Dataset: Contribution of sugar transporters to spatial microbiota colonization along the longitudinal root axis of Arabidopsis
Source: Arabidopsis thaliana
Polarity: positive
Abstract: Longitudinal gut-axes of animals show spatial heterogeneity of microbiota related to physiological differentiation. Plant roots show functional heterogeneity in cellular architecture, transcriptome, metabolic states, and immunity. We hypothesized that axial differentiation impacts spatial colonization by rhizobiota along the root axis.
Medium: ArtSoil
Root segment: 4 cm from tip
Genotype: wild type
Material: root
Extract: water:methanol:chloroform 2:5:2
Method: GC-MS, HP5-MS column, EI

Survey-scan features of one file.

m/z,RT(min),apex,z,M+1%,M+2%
251.973,7.03,3.8e3,-,-,-
270.990,7.03,3.6e3,-,-,-
265.022,7.03,3.3e3,-,-,-
324.009,7.03,3.3e3,-,-,-
308.989,7.03,2.4e3,1,31,23
250.973,7.03,1.4e4,-,-,-
339.041,7.03,1.3e4,1,36,23
323.010,7.03,1.1e4,-,-,-
248.990,7.03,9.5e3,1,29,-
191.003,7.03,7.0e3,-,-,-
359.070,7.03,5.4e3,1,26,-
285.013,7.03,4.8e3,1,30,20
252.980,7.03,4.2e3,-,-,-
236.957,7.03,3.2e3,-,-,-
155.054,7.04,7.4e3,-,-,-
153.994,7.04,6.5e3,-,-,-
81.035,7.04,2.5e3,-,-,-
113.084,7.04,5.7e3,-,-,-
98.060,7.04,2.8e3,-,-,-
207.033,7.05,7.6e3,1,21,17
157.093,7.05,4.5e3,-,-,-
117.049,7.05,5.1e3,-,-,-
262.150,7.07,4.5e3,1,25,-
100.056,7.07,2.8e3,-,-,-
133.047,7.08,3.0e3,-,-,-
82.067,7.09,2.9e3,-,-,-
173.099,7.09,2.5e3,-,-,-
71.050,7.09,8.4e3,-,-,-
101.043,7.09,5.8e3,1,13,-
111.069,7.09,4.1e3,1,12,-
129.073,7.09,3.1e3,-,-,-
68.051,7.09,2.5e3,-,-,-
117.071,7.12,3.6e3,-,-,-
75.105,7.12,4.9e3,1,9,-
137.061,7.14,2.7e3,-,-,-
86.097,7.15,1.7e4,1,7,-
91.054,7.15,2.7e3,-,-,-
135.060,7.15,2.5e3,-,-,-
152.054,7.16,4.8e3,1,15,-
355.073,7.17,1.9e4,1,34,22
267.001,7.17,1.6e4,1,25,19
85.041,7.19,4.3e3,-,-,-
117.073,7.22,4.6e3,-,-,-
191.095,7.22,4.4e3,-,-,-
157.070,7.23,9.1e3,1,15,6
187.117,7.27,1.0e4,1,17,6
117.038,7.27,9.1e3,-,-,-
131.042,7.27,5.0e3,-,-,-
129.039,7.27,3.0e3,-,-,-
355.073,7.30,7.7e3,1,33,-
267.003,7.30,6.9e3,-,-,-
131.037,7.31,4.7e3,-,-,-
165.062,7.35,1.9e4,1,14,-
106.066,7.35,7.4e3,-,-,-
178.070,7.35,3.7e3,-,-,-
82.531,7.35,3.1e3,-,-,-
195.109,7.35,4.4e3,1,18,-
131.038,7.39,7.9e3,-,-,-
89.042,7.39,2.8e3,-,-,-
70.066,7.39,9.9e3,-,-,-
117.022,7.40,2.9e3,-,-,-
150.055,7.40,2.7e3,-,-,-
285.049,7.40,2.6e3,-,-,-
248.991,7.40,2.1e4,-,-,-
149.057,7.40,2.1e4,-,-,-
207.034,7.40,1.6e4,1,26,15
86.097,7.40,1.3e4,1,8,-
191.004,7.40,6.3e3,-,-,-
250.998,7.40,5.4e3,-,-,-
249.991,7.40,5.3e3,-,-,-
69.070,7.40,4.6e3,-,-,-
133.044,7.40,4.0e3,-,-,-
205.020,7.40,3.6e3,-,-,-
299.068,7.40,2.7e3,1,26,-
353.093,7.40,2.5e3,-,-,-
68.062,7.42,3.9e3,-,-,-
97.102,7.42,6.5e3,-,-,-
109.102,7.42,6.3e3,1,12,-
67.055,7.42,6.2e3,-,-,-
82.078,7.42,3.9e3,-,-,-
267.003,7.42,3.2e3,-,-,-
355.071,7.42,3.0e3,-,-,-
124.125,7.42,2.8e3,1,16,-
95.086,7.42,2.5e3,-,-,-
211.030,7.44,2.1e4,1,16,-
256.073,7.44,1.6e4,-,-,-
195.007,7.44,1.5e4,1,15,-
133.015,7.44,1.3e4,-,-,-
134.996,7.44,1.2e4,-,-,-
98.008,7.44,1.0e4,-,-,-
89.042,7.44,5.6e3,1,11,-
115.004,7.44,3.9e3,1,15,-
135.043,7.44,3.9e3,-,-,-
151.031,7.44,3.5e3,-,-,-
118.999,7.44,3.3e3,-,-,-
120.986,7.44,3.3e3,1,10,-
180.956,7.44,3.0e3,-,-,-
136.983,7.44,2.7e3,-,-,-
257.073,7.44,2.6e3,-,-,-
209.025,7.44,2.5e3,-,-,-
281.054,7.45,1.2e4,1,26,-
117.073,7.48,3.6e3,-,-,-
151.068,7.48,2.5e3,-,-,-
134.044,7.52,1.9e4,-,-,-
130.069,7.52,1.0e4,-,-,-
110.022,7.52,8.9e3,1,6,-
241.057,7.52,4.1e3,1,18,-
187.090,7.52,2.9e3,-,-,-
119.077,7.55,1.3e4,-,-,-
104.054,7.55,1.2e4,-,-,-
86.043,7.55,1.8e4,1,12,12
102.037,7.55,1.6e4,-,-,-
146.082,7.55,1.4e4,-,-,-
60.031,7.55,1.2e4,-,-,-
99.038,7.55,9.8e3,-,-,-
75.105,7.55,8.1e3,-,-,-
72.039,7.55,7.4e3,-,-,-
171.078,7.55,7.0e3,-,-,-
102.069,7.55,7.0e3,-,-,-
61.021,7.55,6.9e3,-,-,-
162.077,7.55,6.9e3,-,-,-
131.044,7.55,5.2e3,-,-,-
116.047,7.55,4.9e3,-,-,-
100.008,7.55,4.7e3,-,-,-
101.057,7.55,4.2e3,-,-,-
189.089,7.55,3.3e3,-,-,-
105.063,7.55,3.3e3,-,-,-
100.055,7.55,2.5e3,-,-,-
176.092,7.55,2.6e3,-,-,-
211.002,7.57,2.1e4,-,-,-
253.048,7.57,6.8e3,1,20,-
237.017,7.57,3.5e3,1,23,-
212.001,7.57,2.8e3,-,-,-
225.053,7.57,2.6e3,1,16,-
188.094,7.60,6.1e3,1,18,9
216.089,7.60,5.1e3,-,-,-
172.063,7.60,4.6e3,-,-,-
117.073,7.60,3.7e3,-,-,-
71.086,7.61,1.1e4,1,7,-
85.102,7.61,5.0e3,1,10,-
70.077,7.61,3.0e3,-,-,-
228.067,7.69,2.4e3,-,-,-
131.085,7.74,2.5e3,-,-,-
117.074,7.78,9.5e3,-,-,-
127.024,7.80,1.3e4,-,-,-
64.012,7.80,7.9e3,-,-,-
198.030,7.80,6.8e3,-,-,-
80.998,7.80,6.4e3,1,9,-
158.065,7.80,3.6e3,-,-,-
230.200,7.80,2.7e3,-,-,-
116.054,7.80,2.2e4,-,-,-
76.026,7.80,1.9e4,-,-,-
91.037,7.80,1.8e4,-,-,-
195.039,7.80,1.6e4,1,10,-
107.019,7.80,1.6e4,-,-,-
108.026,7.80,1.4e4,-,-,-
61.012,7.80,1.1e4,-,-,-
143.015,7.80,1.0e4,-,-,-
88.020,7.80,1.0e4,-,-,-
131.073,7.80,8.7e3,-,-,-
200.072,7.80,8.0e3,1,11,-
126.017,7.80,7.3e3,-,-,-
232.043,7.80,6.8e3,-,-,-
109.016,7.80,6.0e3,-,-,-
100.023,7.80,5.7e3,-,-,-
227.060,7.80,4.3e3,-,-,-
71.032,7.80,3.7e3,-,-,-
86.037,7.80,3.3e3,-,-,-
90.021,7.80,2.9e3,-,-,-
95.034,7.80,2.5e3,-,-,-
120.033,7.81,4.2e3,-,-,-
121.035,7.81,2.5e3,-,-,-
369.126,7.84,1.4e4,1,35,27
265.022,7.84,4.7e3,-,-,-
207.034,7.84,4.3e3,-,-,-
248.990,7.84,3.5e3,-,-,-
218.115,7.87,2.6e3,-,-,-
144.122,7.87,1.9e4,1,13,5
218.109,7.87,3.0e3,1,23,-
169.034,7.91,6.2e3,-,-,-
169.033,7.95,4.8e3,1,16,-
227.117,7.96,3.3e3,-,-,-
159.122,7.99,3.9e3,-,-,-
282.199,8.04,3.0e3,-,-,-
209.030,8.04,2.5e3,-,-,-
248.991,8.04,1.9e4,1,25,26
207.034,8.04,1.8e4,-,-,-
74.048,8.04,1.3e4,-,-,-
131.037,8.04,1.2e4,-,-,-
191.004,8.04,6.7e3,-,-,-
173.061,8.04,5.6e3,-,-,-
133.043,8.04,5.5e3,-,-,-
150.056,8.04,4.7e3,-,-,-
117.027,8.04,4.3e3,-,-,-
132.037,8.04,4.0e3,-,-,-
208.034,8.04,3.7e3,-,-,-
205.021,8.04,3.5e3,-,-,-
299.070,8.04,3.5e3,1,33,-
285.051,8.04,2.6e3,-,-,-
171.079,8.04,1.4e4,1,19,-
